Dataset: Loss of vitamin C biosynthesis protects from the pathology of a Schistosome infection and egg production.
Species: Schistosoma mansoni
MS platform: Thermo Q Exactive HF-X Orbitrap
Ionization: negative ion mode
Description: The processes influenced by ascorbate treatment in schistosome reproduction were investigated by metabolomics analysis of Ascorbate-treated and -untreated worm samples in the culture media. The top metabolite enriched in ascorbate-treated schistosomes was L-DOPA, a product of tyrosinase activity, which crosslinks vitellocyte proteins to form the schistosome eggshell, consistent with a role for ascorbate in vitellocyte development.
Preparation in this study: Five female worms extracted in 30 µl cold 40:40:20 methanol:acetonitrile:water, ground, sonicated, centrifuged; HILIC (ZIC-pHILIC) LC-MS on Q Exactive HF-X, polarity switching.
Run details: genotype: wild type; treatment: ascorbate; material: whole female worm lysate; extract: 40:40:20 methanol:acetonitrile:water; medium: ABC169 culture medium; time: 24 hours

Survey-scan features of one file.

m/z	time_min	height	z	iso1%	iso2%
165.056	2.47	1.9e5	-	-	-
165.041	2.47	1.8e5	-	-	-
762.508	2.47	1.7e5	-	-	-
916.607	2.47	1.6e5	-	-	-
742.539	2.47	1.6e5	-	-	-
338.240	2.47	1.6e5	-	-	-
257.212	2.47	1.6e5	-	-	-
249.150	2.47	1.5e5	-	-	-
227.093	2.47	1.5e5	-	-	-
294.180	2.47	1.4e5	-	-	-
128.037	2.49	1.6e5	-	-	-
266.151	2.50	1.7e5	-	-	-
204.866	2.50	1.7e5	-	-	-
114.913	2.52	2.4e6	-	-	-
173.992	2.52	1.4e5	-	-	-
225.397	2.54	4.6e5	-	-	-
103.959	2.54	3.8e5	-	-	-
403.179	2.54	1.7e5	-	-	-
180.957	2.54	1.7e5	-	-	-
206.964	2.54	1.5e5	-	-	-
83.050	2.56	1.9e6	-	-	-
116.931	2.56	1.3e6	-	-	-
116.937	2.56	1.0e6	-	-	-
265.148	2.56	9.0e5	-	-	-
184.984	2.56	3.9e5	-	-	-
790.539	2.56	3.7e5	-	-	-
210.158	2.56	3.4e5	-	-	-
160.061	2.56	2.2e5	-	-	-
196.065	2.56	2.1e5	-	-	-
792.555	2.58	4.5e5	-	-	-
310.174	2.58	3.2e5	-	-	-
144.992	2.58	2.7e5	-	-	-
293.176	2.60	7.0e5	-	-	-
254.148	2.60	5.7e5	-	-	-
816.576	2.60	4.1e5	-	-	-
738.508	2.60	2.7e5	-	-	-
795.574	2.60	2.3e5	-	-	-
305.249	2.60	2.3e5	-	-	-
114.982	2.60	1.9e5	-	-	-
209.155	2.62	2.2e6	-	-	-
72.993	2.62	3.2e5	-	-	-
764.524	2.62	3.1e5	1	56	-
154.064	2.62	2.4e5	-	-	-
750.545	2.62	2.4e5	-	-	-
307.065	2.62	2.3e5	-	-	-
116.958	2.64	1.9e6	-	-	-
114.939	2.64	1.2e6	-	-	-
88.933	2.64	6.4e5	-	-	-
94.996	2.64	2.5e5	-	-	-
466.308	2.64	1.7e5	-	-	-
77.879	2.64	1.6e5	-	-	-
353.813	2.66	2.6e5	-	-	-
218.025	2.66	2.1e5	-	-	-
253.145	2.67	2.4e6	-	-	-
238.877	2.67	2.3e6	-	-	-
264.881	2.67	1.2e6	-	-	-
262.882	2.67	1.0e6	-	-	-
327.810	2.67	6.9e5	-	-	-
383.733	2.67	6.4e5	-	-	-
385.731	2.67	4.7e5	-	-	-
298.796	2.67	4.2e5	-	-	-
381.734	2.67	3.7e5	-	-	-
229.872	2.67	3.5e5	-	-	-
204.866	2.67	3.2e5	-	-	-
314.909	2.67	3.0e5	-	-	-
329.808	2.67	2.6e5	-	-	-
205.922	2.67	2.5e5	-	-	-
231.870	2.67	2.3e5	-	-	-
142.937	2.67	2.2e5	-	-	-
127.899	2.67	2.0e5	-	-	-
229.181	2.67	1.7e5	-	-	-
165.022	2.67	1.6e5	-	-	-
116.958	2.69	2.2e6	-	-	-
296.798	2.69	2.1e6	-	-	-
115.933	2.69	2.1e6	-	-	-
116.911	2.69	1.9e6	-	-	-
112.986	2.69	1.5e6	-	-	-
259.109	2.69	9.8e5	1	23	-
325.812	2.69	4.8e5	-	-	-
794.570	2.69	4.5e5	-	-	-
140.939	2.69	4.5e5	-	-	-
759.565	2.69	3.9e5	-	-	-
206.864	2.69	3.1e5	-	-	-
183.013	2.69	1.8e5	-	-	-
105.955	2.71	1.5e6	-	-	-
309.171	2.71	9.9e5	-	-	-
215.165	2.71	8.7e5	-	-	-
117.931	2.71	8.5e5	-	-	-
277.123	2.71	7.6e5	-	-	-
240.876	2.71	6.4e5	-	-	-
217.014	2.71	5.7e5	-	-	-
90.931	2.71	2.4e5	-	-	-
213.964	2.73	2.1e6	-	-	-
185.118	2.73	2.0e6	-	-	-
282.208	2.73	1.9e6	-	-	-
188.986	2.73	1.8e6	-	-	-
238.109	2.73	1.6e6	-	-	-
216.830	2.73	1.5e6	-	-	-
221.082	2.73	1.5e6	-	-	-
196.011	2.73	1.4e6	-	-	-
177.092	2.73	1.3e6	-	-	-
227.129	2.73	1.3e6	-	-	-
273.127	2.73	1.2e6	2	26	-
255.237	2.73	1.2e6	-	-	-
278.115	2.73	1.1e6	-	-	-
343.140	2.73	9.7e5	-	-	-
183.103	2.73	8.2e5	-	-	-
196.025	2.73	8.0e5	-	-	-
221.801	2.73	7.6e5	-	-	-
225.397	2.73	7.3e5	-	-	-
179.071	2.73	7.1e5	-	-	-
199.134	2.73	6.4e5	-	-	-
241.145	2.73	4.9e5	-	-	-
266.161	2.73	4.7e5	-	-	-
243.124	2.73	3.0e5	-	-	-
308.187	2.73	3.0e5	-	-	-
159.103	2.75	2.0e6	-	-	-
327.181	2.75	1.9e6	-	-	-
204.124	2.75	1.8e6	-	-	-
95.025	2.75	1.7e6	-	-	-
215.093	2.75	1.6e6	-	-	-
151.040	2.75	1.6e6	-	-	-
173.082	2.75	1.6e6	-	-	-
87.009	2.75	1.5e6	-	-	-
187.134	2.75	1.5e6	-	-	-
141.092	2.75	1.5e6	-	-	-
159.066	2.75	1.4e6	-	-	-
93.035	2.75	1.3e6	-	-	-
281.060	2.75	1.3e6	-	-	-
96.960	2.75	1.3e6	-	-	-
169.087	2.75	1.2e6	-	-	-
155.071	2.75	1.2e6	-	-	-
332.174	2.75	1.2e6	2	40	-
201.113	2.75	1.2e6	-	-	-
247.109	2.75	1.1e6	-	-	-
162.903	2.75	1.1e6	-	-	-
213.054	2.75	1.0e6	-	-	-
608.393	2.75	1.0e6	-	-	-
154.087	2.75	1.0e6	-	-	-
153.092	2.75	9.1e5	-	-	-
201.150	2.75	8.9e5	-	-	-
105.960	2.75	8.6e5	-	-	-
167.071	2.75	8.5e5	-	-	-
325.166	2.75	8.3e5	-	-	-
237.125	2.75	8.0e5	-	-	-
197.082	2.75	7.4e5	-	-	-
197.049	2.75	7.2e5	-	-	-
257.140	2.75	7.1e5	-	-	-
213.113	2.75	6.9e5	-	-	-
209.082	2.75	6.4e5	-	-	-
201.077	2.75	6.3e5	-	-	-
227.093	2.75	6.0e5	-	-	-
229.145	2.75	5.8e5	-	-	-
225.113	2.75	5.6e5	-	-	-
211.098	2.75	5.6e5	-	-	-
229.108	2.75	5.2e5	-	-	-
217.108	2.75	4.7e5	-	-	-
610.409	2.75	4.6e5	-	-	-
215.129	2.75	4.5e5	-	-	-
141.056	2.75	4.4e5	-	-	-
315.082	2.77	2.6e6	-	-	-
134.036	2.77	2.3e6	-	-	-
179.035	2.77	2.2e6	-	-	-
131.071	2.77	2.2e6	-	-	-
153.056	2.77	2.1e6	-	-	-
580.362	2.77	1.9e6	1	23	-
151.076	2.77	1.8e6	-	-	-
140.952	2.77	1.7e6	-	-	-
79.958	2.77	1.7e6	-	-	-
307.112	2.77	1.7e6	-	-	-
309.062	2.77	1.6e6	-	-	-
261.128	2.77	1.5e6	-	-	-
256.086	2.77	1.2e6	-	-	-
223.978	2.77	1.2e6	-	-	-
909.550	2.77	1.2e6	-	-	-
269.103	2.77	1.2e6	-	-	-
509.762	2.77	1.2e6	-	-	-
133.992	2.77	1.2e6	-	-	-
279.081	2.77	1.1e6	-	-	-
519.149	2.77	8.7e5	-	-	-
203.093	2.77	8.2e5	-	-	-
263.140	2.77	8.0e5	-	-	-
366.081	2.77	7.9e5	-	-	-
164.035	2.77	7.6e5	-	-	-
215.006	2.77	7.3e5	-	-	-
161.061	2.77	7.2e5	-	-	-
498.289	2.77	7.1e5	-	-	-
175.098	2.77	6.9e5	-	-	-
299.114	2.77	6.9e5	-	-	-
110.025	2.77	6.5e5	-	-	-
111.009	2.77	6.4e5	-	-	-
242.070	2.77	6.3e5	-	-	-
466.294	2.77	6.1e5	-	-	-
602.346	2.77	5.8e5	-	-	-
225.976	2.77	4.9e5	-	-	-
125.061	2.77	4.8e5	-	-	-
209.095	2.77	4.3e5	-	-	-
300.492	2.77	4.1e5	-	-	-
558.333	2.77	3.0e5	-	-	-
630.378	2.79	2.8e6	1	27	-
